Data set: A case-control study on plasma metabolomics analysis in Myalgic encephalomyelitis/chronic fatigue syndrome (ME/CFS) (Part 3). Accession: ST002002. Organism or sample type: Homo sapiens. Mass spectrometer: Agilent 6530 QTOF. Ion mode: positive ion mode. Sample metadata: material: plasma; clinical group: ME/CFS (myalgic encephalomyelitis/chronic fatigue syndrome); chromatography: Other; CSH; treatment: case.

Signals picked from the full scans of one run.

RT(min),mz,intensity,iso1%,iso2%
9.11,254.243,3.6e3,-,-
9.11,592.946,2.5e3,-,-
9.11,344.237,2.1e3,-,-
9.12,187.062,6.1e3,-,-
9.12,300.288,5.7e3,-,-
9.12,550.628,3.2e3,-,-
9.12,165.112,2.6e3,-,-
9.12,736.602,2.4e3,-,-
9.14,230.140,3.4e3,-,-
9.14,272.261,2.7e3,-,-
9.15,300.145,4.9e3,-,-
9.15,281.164,2.6e3,-,-
9.15,166.100,2.3e3,-,-
9.16,714.603,7.7e3,-,-
9.16,323.192,2.3e3,-,-
9.17,338.092,7.4e3,-,-
9.17,206.091,3.4e3,-,-
9.19,547.926,7.0e3,-,-
9.19,411.184,2.3e3,-,-
9.19,165.114,2.2e3,-,-
9.20,369.351,6.1e3,-,-
9.20,784.678,3.8e3,-,-
9.20,816.705,2.3e3,78,-
9.21,798.698,3.6e3,71,31
9.21,778.642,3.4e3,-,-
9.21,242.120,3.4e3,-,-
9.21,381.285,3.0e3,-,-
9.22,205.188,2.7e3,-,-
9.22,785.681,2.5e3,-,-
9.22,159.028,2.2e3,-,-
9.23,267.255,7.0e3,-,-
9.23,228.105,5.1e3,-,-
9.23,715.606,4.5e3,-,-
9.23,195.122,4.2e3,-,-
9.23,390.283,3.6e3,-,-
9.23,167.152,2.5e3,-,-
9.24,969.773,2.7e3,-,-
9.25,523.877,4.2e3,39,-
9.25,533.906,3.2e3,-,-
9.25,798.694,3.1e3,-,-
9.26,918.752,7.0e3,-,-
9.26,136.065,2.8e3,-,-
9.26,695.145,5.1e3,-,-
9.26,199.172,3.6e3,-,-
9.26,920.759,2.9e3,-,-
9.27,230.138,3.0e3,-,-
9.27,545.930,2.3e3,-,-
9.28,206.089,4.2e3,-,-
9.28,125.987,2.3e3,-,-
9.29,195.222,2.3e3,-,-
9.29,893.742,2.2e3,-,-
9.29,1157.330,2.2e3,-,-
9.30,968.771,3.5e3,-,-
9.31,188.055,5.4e3,-,-
9.31,842.722,3.9e3,68,-
9.31,450.357,2.9e3,-,-
9.31,219.205,2.1e3,-,-
9.32,919.756,4.9e3,-,-
9.32,165.113,3.5e3,-,-
9.32,178.120,2.2e3,-,-
9.32,323.196,2.1e3,-,-
9.33,150.026,2.2e3,-,-
9.34,886.750,4.5e3,-,-
9.34,892.747,3.4e3,-,-
9.34,228.109,3.3e3,-,-
9.35,200.078,2.2e3,-,-
9.36,748.037,2.6e3,-,-
9.36,912.766,6.3e3,84,-
9.36,138.124,3.6e3,-,-
9.36,1668.453,2.8e3,61,-
9.37,887.753,3.2e3,-,-
9.37,250.985,2.8e3,-,-
9.38,302.143,3.8e3,-,-
9.38,778.656,3.2e3,-,-
9.39,269.249,3.3e3,-,-
9.39,352.248,3.2e3,-,-
9.39,1665.452,2.8e3,107,94
9.40,951.801,3.2e3,-,-
9.40,936.787,2.2e3,-,-
9.41,880.718,8.6e3,61,24
9.41,352.108,3.8e3,-,-
9.41,265.144,2.4e3,-,-
9.42,194.118,5.3e3,-,-
9.42,964.826,4.0e3,75,42
9.42,242.122,2.9e3,-,-
9.43,950.795,3.8e3,-,-
9.43,188.058,3.4e3,-,-
9.43,842.729,3.0e3,-,-
9.43,863.703,2.7e3,66,-
9.44,254.241,3.3e3,-,-
9.44,1028.858,2.3e3,-,-
9.45,464.374,3.8e3,-,-
9.45,924.016,2.9e3,-,-
9.45,255.236,8.7e3,-,-
9.46,945.772,7.0e3,-,-
9.46,199.174,3.4e3,-,-
9.46,272.263,2.6e3,-,-
9.47,134.099,2.5e3,-,-
9.47,465.377,2.2e3,-,-
9.48,250.987,3.5e3,-,-
